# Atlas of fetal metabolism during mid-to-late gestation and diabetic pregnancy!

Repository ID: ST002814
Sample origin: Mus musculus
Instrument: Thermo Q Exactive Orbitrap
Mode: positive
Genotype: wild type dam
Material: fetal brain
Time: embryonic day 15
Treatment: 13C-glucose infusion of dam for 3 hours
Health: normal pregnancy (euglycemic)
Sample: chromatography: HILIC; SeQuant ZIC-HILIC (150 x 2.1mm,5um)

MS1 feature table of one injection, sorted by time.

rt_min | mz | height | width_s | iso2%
18.17 | 250.891 | 1.1e4 | 39 | -
18.17 | 284.867 | 9.9e3 | 36 | -
18.17 | 434.867 | 9.1e3 | 46 | -
18.17 | 390.876 | 8.9e3 | 53 | -
18.17 | 290.917 | 8.6e3 | 36 | -
18.17 | 378.872 | 8.2e3 | 68 | -
18.17 | 438.838 | 7.6e3 | 96 | -
18.17 | 118.052 | 6.8e3 | 145 | -
18.17 | 322.902 | 5.2e3 | 25 | -
18.17 | 198.007 | 4.3e3 | 46 | -
18.17 | 112.051 | 3.9e3 | 50 | -
18.17 | 112.076 | 3.5e3 | 29 | -
18.22 | 242.910 | 1.5e4 | 43 | -
18.22 | 180.904 | 1.0e4 | 39 | -
18.22 | 218.042 | 7.1e3 | 74 | -
18.22 | 367.911 | 6.7e3 | 75 | -
18.22 | 308.881 | 6.7e3 | 39 | -
18.22 | 276.886 | 5.3e3 | 25 | -
18.22 | 313.933 | 4.8e3 | 29 | -
18.22 | 206.102 | 4.1e3 | 75 | -
18.22 | 334.873 | 3.8e3 | 22 | -
18.28 | 135.080 | 4.4e3 | 78 | -
18.28 | 200.164 | 3.8e3 | 50 | -
18.28 | 216.123 | 3.6e3 | 110 | -
18.28 | 171.120 | 3.5e3 | 50 | -
18.41 | 400.880 | 4.9e3 | 127 | -
18.41 | 113.071 | 4.2e3 | 64 | -
18.41 | 250.933 | 4.1e3 | 137 | -
18.41 | 274.936 | 3.9e3 | 42 | -
18.41 | 92.071 | 3.3e3 | 36 | -
18.47 | 226.936 | 1.5e4 | 248 | -
18.47 | 183.101 | 4.7e3 | 218 | -
18.47 | 84.045 | 3.9e3 | 32 | -
18.52 | 212.175 | 5.1e4 | 25 | -
18.52 | 168.946 | 3.5e4 | 180 | -
18.52 | 184.961 | 6.8e3 | 269 | -
18.52 | 198.016 | 4.1e3 | 57 | -
18.52 | 296.917 | 4.0e3 | 43 | -
18.58 | 422.863 | 7.1e3 | 241 | -
18.58 | 306.928 | 5.6e3 | 269 | -
